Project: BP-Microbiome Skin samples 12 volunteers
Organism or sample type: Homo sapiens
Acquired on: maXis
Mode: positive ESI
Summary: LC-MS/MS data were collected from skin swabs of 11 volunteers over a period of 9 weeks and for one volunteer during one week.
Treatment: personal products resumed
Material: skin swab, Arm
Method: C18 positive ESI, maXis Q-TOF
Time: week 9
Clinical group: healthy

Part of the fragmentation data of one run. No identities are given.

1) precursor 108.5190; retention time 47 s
96.005 <999> 95.012 <823> 90.948 <779> 87.002 <896> 86.005 <838>

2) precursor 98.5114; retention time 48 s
97.010 <999>

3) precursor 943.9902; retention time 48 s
943.986 <999> 922.663 <107> 879.923 <153> 876.029 <103> 847.320 <210> 725.155 <107> 721.055 <103> 706.814 <121> 660.386 <171> 374.789 <100> 233.075 <178> 220.063 <124> 214.001 <142> 194.087 <156>

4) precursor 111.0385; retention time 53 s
111.035 <425> 99.012 <999> 88.058 <97> 87.111 <157> 86.999 <440> 83.060 <425>

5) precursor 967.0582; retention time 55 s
923.201 <488> 923.012 <380> 922.174 <410> 922.017 <999> 800.663 <356> 790.067 <395> 782.269 <372> 679.024 <565> 565.959 <356> 545.934 <418> 436.810 <364> 339.936 <380> 245.009 <349> 114.099 <418>

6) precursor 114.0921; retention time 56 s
114.250 <120> 114.114 <566> 114.091 <999> 113.957 <355>

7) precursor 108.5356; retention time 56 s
96.008 <806> 90.948 <999> 87.007 <887> 86.016 <725>

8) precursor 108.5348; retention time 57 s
96.010 <999> 90.946 <407> 86.999 <801> 85.073 <74>

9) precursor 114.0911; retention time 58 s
114.094 <999> 96.958 <303>

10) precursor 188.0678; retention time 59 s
171.133 <610> 170.956 <610> 165.038 <687> 147.051 <532> 146.065 <999> 144.185 <545> 144.077 <415> 143.994 <584> 143.103 <558> 132.108 <493> 124.085 <584> 119.066 <765> 116.954 <480> 105.076 <610>

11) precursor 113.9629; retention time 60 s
90.016 <999>

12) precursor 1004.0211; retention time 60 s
943.991 <999> 932.053 <309> 923.081 <345> 821.407 <291> 718.703 <409> 658.655 <372> 637.944 <472> 607.306 <454> 508.969 <527> 496.998 <463> 474.878 <281> 316.965 <400> 239.087 <572> 227.075 <445>

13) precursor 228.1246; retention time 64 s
228.122 <999> 211.109 <578> 209.151 <614> 204.962 <486> 195.138 <522> 183.110 <504> 174.956 <504> 164.930 <403> 163.952 <431> 159.967 <513> 155.077 <412> 121.101 <339> 111.898 <376> 107.082 <339>

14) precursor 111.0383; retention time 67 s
109.041 <333> 99.013 <716> 97.028 <361> 96.011 <527> 90.003 <272> 88.022 <328> 87.002 <999> 79.018 <322>

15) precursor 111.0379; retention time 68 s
108.020 <216> 101.120 <119> 99.012 <330> 96.005 <66> 88.024 <999> 87.001 <246> 79.013 <290>

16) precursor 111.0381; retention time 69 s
106.028 <523> 100.025 <420> 99.073 <486> 99.057 <299> 99.040 <271> 99.013 <999> 96.008 <476> 91.024 <121> 86.999 <719>

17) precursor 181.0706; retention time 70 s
181.073 <993> 163.938 <210> 159.969 <999> 158.978 <318> 157.969 <278> 156.002 <335> 147.087 <170> 142.028 <136> 141.956 <329> 139.960 <517> 137.017 <324> 134.956 <261> 101.969 <307> 95.999 <375>

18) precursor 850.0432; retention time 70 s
850.031 <589> 817.713 <336> 808.006 <589> 807.962 <999> 702.814 <328> 690.907 <380> 675.979 <358> 650.735 <604> 411.947 <403> 389.936 <365> 319.930 <350> 318.978 <455> 299.929 <485> 227.924 <410>

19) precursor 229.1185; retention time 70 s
229.115 <999> 213.077 <210> 211.105 <492> 184.115 <271> 183.110 <645> 169.090 <225> 149.059 <190> 128.948 <195> 121.105 <271> 118.083 <610> 105.935 <215> 86.101 <410> 84.045 <318> 82.027 <205>

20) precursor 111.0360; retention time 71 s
111.035 <442> 100.011 <550> 99.012 <999>

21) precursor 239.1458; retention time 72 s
214.933 <358> 193.033 <257> 181.063 <578> 180.076 <541> 179.039 <431> 166.086 <669> 163.105 <385> 163.072 <999> 123.115 <788> 121.101 <330> 89.059 <559>

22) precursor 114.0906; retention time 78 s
114.091 <999> 113.906 <446> 113.061 <283> 113.021 <378>

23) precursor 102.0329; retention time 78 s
97.028 <999> 97.001 <406> 88.023 <993> 79.087 <79> 79.016 <36>

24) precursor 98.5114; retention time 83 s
98.510 <440> 96.010 <999> 90.526 <230>

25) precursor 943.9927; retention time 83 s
943.982 <999> 894.525 <120> 848.889 <71> 780.569 <145> 754.973 <82> 712.094 <130> 702.919 <92> 681.912 <79> 635.997 <71> 631.848 <84> 627.827 <66> 610.956 <150> 527.189 <120> 183.105 <214>

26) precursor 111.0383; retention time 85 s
108.869 <316> 99.013 <999> 96.010 <961> 88.020 <746> 87.009 <607>

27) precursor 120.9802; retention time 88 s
102.970 <604> 102.037 <999> 97.024 <768> 88.022 <604> 84.959 <736>

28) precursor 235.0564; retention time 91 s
229.171 <54> 221.159 <436> 219.106 <454> 217.102 <999> 217.063 <354> 216.051 <354> 209.253 <327> 192.962 <481> 171.104 <400> 166.081 <400> 162.965 <381> 151.034 <608>

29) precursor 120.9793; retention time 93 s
97.028 <999> 89.006 <514> 88.022 <970> 84.958 <628>

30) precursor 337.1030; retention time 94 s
337.098 <999> 318.864 <72> 295.022 <360> 290.895 <264> 261.036 <480> 233.133 <471> 194.938 <272> 194.123 <424> 192.937 <384> 152.096 <400> 151.095 <879> 133.080 <480>
